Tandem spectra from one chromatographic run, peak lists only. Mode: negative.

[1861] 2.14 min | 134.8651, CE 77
m/z,I
92.026,25
99.926,47
134.866,999

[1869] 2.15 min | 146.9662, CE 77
m/z,I
45.994,46
61.988,999

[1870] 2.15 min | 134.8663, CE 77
m/z,I
65.015,18
68.979,13
92.026,25
99.926,45
108.043,13
134.866,999

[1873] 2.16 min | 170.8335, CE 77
m/z,I
41.056,451
54.062,422
57.985,393
65.015,515
94.885,411
144.009,425
170.833,999

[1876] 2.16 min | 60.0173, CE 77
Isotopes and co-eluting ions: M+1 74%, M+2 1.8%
m/z,I
60.017,999

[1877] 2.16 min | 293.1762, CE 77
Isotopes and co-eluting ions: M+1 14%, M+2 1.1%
m/z,I
71.014,30
192.116,64
220.147,485
221.155,999
236.106,547
236.134,40
274.881,61

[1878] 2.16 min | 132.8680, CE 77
m/z,I
65.015,18
132.868,999

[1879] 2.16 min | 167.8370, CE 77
m/z,I
94.095,45
132.868,999
167.837,160

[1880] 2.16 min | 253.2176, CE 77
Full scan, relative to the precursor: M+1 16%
m/z,I
209.155,94
253.218,999

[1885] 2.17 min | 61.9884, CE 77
m/z,I
45.994,80
61.989,999

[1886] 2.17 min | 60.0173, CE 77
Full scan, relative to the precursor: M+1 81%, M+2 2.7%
m/z,I
48.321,999

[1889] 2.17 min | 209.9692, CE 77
m/z,I
47.974,95
61.989,323
79.958,146
96.960,496
124.992,999
132.058,113
185.869,93

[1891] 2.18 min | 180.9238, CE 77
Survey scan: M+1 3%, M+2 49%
m/z,I
48.086,109
49.700,114
74.759,150
83.025,999
152.142,114
170.546,177

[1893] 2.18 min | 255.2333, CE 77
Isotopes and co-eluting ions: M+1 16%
m/z,I
90.241,11
255.233,999

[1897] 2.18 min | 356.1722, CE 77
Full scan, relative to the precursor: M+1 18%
m/z,I
61.989,999
98.864,887
146.973,765
215.003,701

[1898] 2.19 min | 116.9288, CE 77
m/z,I
48.619,35
48.872,48
50.136,50
57.815,35
69.502,40
99.926,389
116.929,999

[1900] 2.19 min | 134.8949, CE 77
m/z,I
65.015,64
92.026,240
98.952,44
99.926,90
134.895,999

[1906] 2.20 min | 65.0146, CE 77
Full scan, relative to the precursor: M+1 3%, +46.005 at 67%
m/z,I
65.015,999

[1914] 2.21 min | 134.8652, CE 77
m/z,I
65.014,25
67.894,18
92.026,99
99.926,47
104.094,13
134.866,999

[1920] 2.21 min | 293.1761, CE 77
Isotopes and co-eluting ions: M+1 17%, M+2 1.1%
m/z,I
71.014,44
192.116,72
220.147,446
221.155,999
221.183,36
236.106,643
274.882,57
293.179,71

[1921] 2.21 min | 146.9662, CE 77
m/z,I
45.994,32
61.988,999

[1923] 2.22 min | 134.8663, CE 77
m/z,I
65.015,32
92.026,133
99.926,42
134.866,999

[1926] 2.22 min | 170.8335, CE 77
m/z,I
65.015,615
170.834,999

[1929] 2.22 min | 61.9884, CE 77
m/z,I
45.994,67
61.988,999

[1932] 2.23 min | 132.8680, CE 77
m/z,I
40.626,13
53.423,13
59.803,13
62.499,12
66.230,15
75.676,14
93.099,12
132.868,999

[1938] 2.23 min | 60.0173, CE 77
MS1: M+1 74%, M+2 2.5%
m/z,I
60.017,999

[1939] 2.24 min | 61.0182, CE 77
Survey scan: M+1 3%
m/z,I
61.018,999

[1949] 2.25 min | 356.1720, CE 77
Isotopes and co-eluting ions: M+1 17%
m/z,I
50.320,836
57.097,774
60.720,804
61.772,875
62.729,935
65.423,849
104.016,858
123.645,999
228.506,938
282.460,906

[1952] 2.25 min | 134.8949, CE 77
m/z,I
65.015,77
66.010,42
92.026,474
99.926,170
127.115,44
134.895,999

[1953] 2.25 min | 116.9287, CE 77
m/z,I
60.620,32
85.095,34
98.227,31
99.926,378
116.929,999

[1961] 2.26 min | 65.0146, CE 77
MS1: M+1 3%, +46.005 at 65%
m/z,I
46.207,20
65.015,999

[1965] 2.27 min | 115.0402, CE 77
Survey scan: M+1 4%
m/z,I
71.051,126
115.040,999

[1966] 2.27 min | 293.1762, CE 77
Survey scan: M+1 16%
m/z,I
71.014,50
96.960,35
192.116,103
193.161,53
220.147,512
221.155,999
236.106,591
274.881,59

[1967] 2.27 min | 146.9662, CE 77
m/z,I
45.994,44
61.988,999

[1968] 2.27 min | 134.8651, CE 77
m/z,I
65.015,36
66.010,42
92.026,188
99.030,17
99.926,54
134.866,999

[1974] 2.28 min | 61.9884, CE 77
m/z,I
45.994,71
61.988,999

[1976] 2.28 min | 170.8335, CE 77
m/z,I
68.947,474
104.878,470
170.833,999

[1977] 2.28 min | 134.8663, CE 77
m/z,I
65.014,73
66.010,21
92.026,202
99.926,50
134.866,999

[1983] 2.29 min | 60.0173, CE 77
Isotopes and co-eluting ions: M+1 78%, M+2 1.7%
m/z,I
60.017,999

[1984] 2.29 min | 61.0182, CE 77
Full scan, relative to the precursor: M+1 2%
m/z,I
61.018,999

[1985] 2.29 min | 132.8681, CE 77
m/z,I
43.904,12
43.982,12
48.909,10
57.023,12
65.015,15
88.026,14
106.041,15
119.049,12
132.868,999

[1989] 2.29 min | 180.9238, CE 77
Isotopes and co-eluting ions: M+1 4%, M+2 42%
m/z,I
44.096,165
69.531,185
83.025,999
94.117,171
167.409,154

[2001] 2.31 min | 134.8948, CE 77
m/z,I
41.919,34
62.946,43
65.015,168
66.010,68
92.026,691
99.926,83
108.040,37
134.895,999

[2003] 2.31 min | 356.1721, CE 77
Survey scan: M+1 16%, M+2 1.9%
m/z,I
61.988,989
67.024,923
316.255,999
323.298,924

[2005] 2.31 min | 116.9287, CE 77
m/z,I
51.459,34
97.335,38
99.926,360
116.929,999

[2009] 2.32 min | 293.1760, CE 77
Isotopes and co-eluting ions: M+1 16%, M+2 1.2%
m/z,I
71.014,60
192.116,78
220.147,461
221.155,999
221.183,34
236.105,663
274.880,54
293.177,54

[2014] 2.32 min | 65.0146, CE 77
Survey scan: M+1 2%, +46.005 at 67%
m/z,I
49.333,24
65.015,999

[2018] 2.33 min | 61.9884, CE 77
m/z,I
45.994,67
61.988,999

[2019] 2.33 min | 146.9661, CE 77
m/z,I
45.994,47
61.988,999

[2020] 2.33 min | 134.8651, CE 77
m/z,I
65.015,56
66.010,26
92.026,289
99.926,41
134.866,999

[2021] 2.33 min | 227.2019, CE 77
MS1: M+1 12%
m/z,I
109.930,100
227.201,999

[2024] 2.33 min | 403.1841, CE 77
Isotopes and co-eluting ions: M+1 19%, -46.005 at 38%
m/z,I
61.384,321
61.988,999
64.722,318
77.812,303
86.286,262
199.456,287
249.835,314

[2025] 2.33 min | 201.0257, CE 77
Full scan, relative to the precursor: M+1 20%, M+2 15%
m/z,I
49.456,154
59.014,999
70.551,112

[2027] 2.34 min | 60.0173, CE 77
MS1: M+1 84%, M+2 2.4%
m/z,I
59.014,5
60.017,999

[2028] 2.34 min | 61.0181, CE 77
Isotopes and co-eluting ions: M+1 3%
m/z,I
61.018,999

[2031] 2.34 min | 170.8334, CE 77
m/z,I
47.767,336
50.873,281
76.873,265
86.426,269
170.834,999

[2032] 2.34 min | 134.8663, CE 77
m/z,I
63.884,15
65.015,55
66.010,24
92.026,289
99.926,51
134.866,999

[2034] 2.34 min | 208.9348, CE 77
m/z,I
55.981,999
61.219,974
67.897,876
109.757,895

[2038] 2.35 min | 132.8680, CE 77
m/z,I
46.903,14
59.934,14
84.932,17
132.868,999

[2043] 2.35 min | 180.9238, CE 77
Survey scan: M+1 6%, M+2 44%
m/z,I
49.036,174
83.025,999
156.856,192
180.925,218

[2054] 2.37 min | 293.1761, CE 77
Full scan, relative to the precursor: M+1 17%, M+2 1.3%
m/z,I
71.014,54
96.960,35
192.117,71
193.159,41
220.147,554
221.155,999
221.183,39
236.106,713
274.881,73
293.178,59

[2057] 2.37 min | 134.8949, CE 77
m/z,I
48.967,39
65.015,199
66.010,122
92.026,999
99.926,118
134.895,986

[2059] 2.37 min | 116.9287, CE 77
m/z,I
65.739,33
80.894,33
99.926,380
116.929,999

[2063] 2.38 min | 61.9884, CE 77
m/z,I
45.994,67
61.988,999

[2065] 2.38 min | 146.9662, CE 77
m/z,I
61.989,999

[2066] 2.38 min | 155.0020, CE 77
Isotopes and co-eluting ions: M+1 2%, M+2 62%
m/z,I
72.312,999

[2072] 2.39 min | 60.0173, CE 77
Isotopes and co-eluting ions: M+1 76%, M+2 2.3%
m/z,I
60.017,999

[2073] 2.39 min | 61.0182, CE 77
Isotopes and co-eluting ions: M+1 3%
m/z,I
61.018,999

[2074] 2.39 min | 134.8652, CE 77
m/z,I
65.015,91
66.010,36
66.887,12
73.037,11
92.026,303
99.926,36
134.866,999

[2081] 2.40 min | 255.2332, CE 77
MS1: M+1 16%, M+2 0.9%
m/z,I
98.272,11
255.233,999

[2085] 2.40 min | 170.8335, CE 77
m/z,I
41.332,279
42.819,316
55.288,310
59.331,286
72.454,294
82.378,292
101.401,269
110.584,300
170.834,999

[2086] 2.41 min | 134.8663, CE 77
m/z,I
65.015,85
66.010,40
91.945,13
92.026,354
99.926,45
134.866,999

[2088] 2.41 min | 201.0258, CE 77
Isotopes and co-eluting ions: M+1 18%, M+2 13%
m/z,I
56.011,124
59.014,999
121.606,116
146.364,116

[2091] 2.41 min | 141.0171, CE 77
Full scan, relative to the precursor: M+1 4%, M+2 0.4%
m/z,I
59.014,999

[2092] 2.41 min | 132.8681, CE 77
m/z,I
40.003,12
45.071,11
62.030,12
65.015,20
92.025,12
106.042,20
132.868,999

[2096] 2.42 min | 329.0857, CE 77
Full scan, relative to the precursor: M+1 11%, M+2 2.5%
m/z,I
66.011,798
122.261,815
174.082,894
312.394,999

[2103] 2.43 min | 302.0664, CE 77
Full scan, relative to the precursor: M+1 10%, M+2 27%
m/z,I
50.947,967
56.022,971
210.969,999
292.810,944

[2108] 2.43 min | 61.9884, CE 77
m/z,I
45.994,64
61.988,999

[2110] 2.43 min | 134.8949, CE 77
m/z,I
65.015,212
66.010,92
92.026,999
99.926,132
120.904,36
134.895,889

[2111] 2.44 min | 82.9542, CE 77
m/z,I
40.007,23
41.015,110
66.959,113
68.001,40
82.954,999

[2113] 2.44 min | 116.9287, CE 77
m/z,I
71.051,60
88.042,35
99.926,399
116.929,999

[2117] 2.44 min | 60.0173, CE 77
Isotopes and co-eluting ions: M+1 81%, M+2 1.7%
m/z,I
60.017,999

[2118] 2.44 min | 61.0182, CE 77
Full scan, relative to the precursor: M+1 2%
m/z,I
61.018,999

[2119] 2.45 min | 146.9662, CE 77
m/z,I
45.994,53
61.988,999

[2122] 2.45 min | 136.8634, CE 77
m/z,I
99.926,68
136.863,999

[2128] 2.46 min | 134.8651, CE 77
m/z,I
65.015,91
66.010,41
92.026,364
99.926,35
128.144,14
134.866,999

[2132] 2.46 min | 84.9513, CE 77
m/z,I
68.957,108
84.951,999

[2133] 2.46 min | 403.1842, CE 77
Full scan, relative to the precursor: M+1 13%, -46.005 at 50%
m/z,I
55.836,387
61.989,999
72.810,410
79.908,412

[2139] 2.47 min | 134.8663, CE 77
m/z,I
64.007,15
65.015,96
66.010,29
79.898,13
92.026,396
99.926,51
134.866,999

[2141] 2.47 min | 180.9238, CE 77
m/z,I
46.150,132
75.327,140
83.025,999
87.254,134
93.353,131
108.673,151
180.924,203

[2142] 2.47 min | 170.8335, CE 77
m/z,I
49.911,331
170.834,999

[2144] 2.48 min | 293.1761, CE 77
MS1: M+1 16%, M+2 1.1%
m/z,I
71.014,53
96.961,32
192.115,94
193.159,32
220.147,481
221.155,999
236.075,30
236.106,639
274.881,67
293.180,41

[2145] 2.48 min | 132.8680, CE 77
m/z,I
65.015,16
76.110,14
77.022,15
111.954,14
132.868,999

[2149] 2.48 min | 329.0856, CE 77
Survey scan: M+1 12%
m/z,I
65.104,816
70.362,970
77.823,900
80.974,877
142.104,999
266.234,979

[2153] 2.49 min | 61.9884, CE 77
m/z,I
45.994,62
61.988,999

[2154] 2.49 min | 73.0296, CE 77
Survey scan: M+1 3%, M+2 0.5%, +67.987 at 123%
m/z,I
66.027,24
73.030,999

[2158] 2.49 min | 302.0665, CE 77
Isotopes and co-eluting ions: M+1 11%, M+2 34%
m/z,I
61.342,788
64.078,867
86.235,787
206.730,999

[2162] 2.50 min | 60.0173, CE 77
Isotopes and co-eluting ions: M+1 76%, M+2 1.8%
m/z,I
60.017,999

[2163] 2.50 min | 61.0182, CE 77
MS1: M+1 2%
m/z,I
61.018,999

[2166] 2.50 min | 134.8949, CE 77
m/z,I
41.999,35
58.048,30
65.015,216
66.010,88
80.965,59
92.026,999
99.926,79
134.895,726

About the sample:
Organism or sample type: Escherichia coli
MS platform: Thermo Orbitrap Exploris 240
Dose: 4x MIC
Strain: clinical isolate
Time: 2 h
Material: bacterial cell pellet
Project: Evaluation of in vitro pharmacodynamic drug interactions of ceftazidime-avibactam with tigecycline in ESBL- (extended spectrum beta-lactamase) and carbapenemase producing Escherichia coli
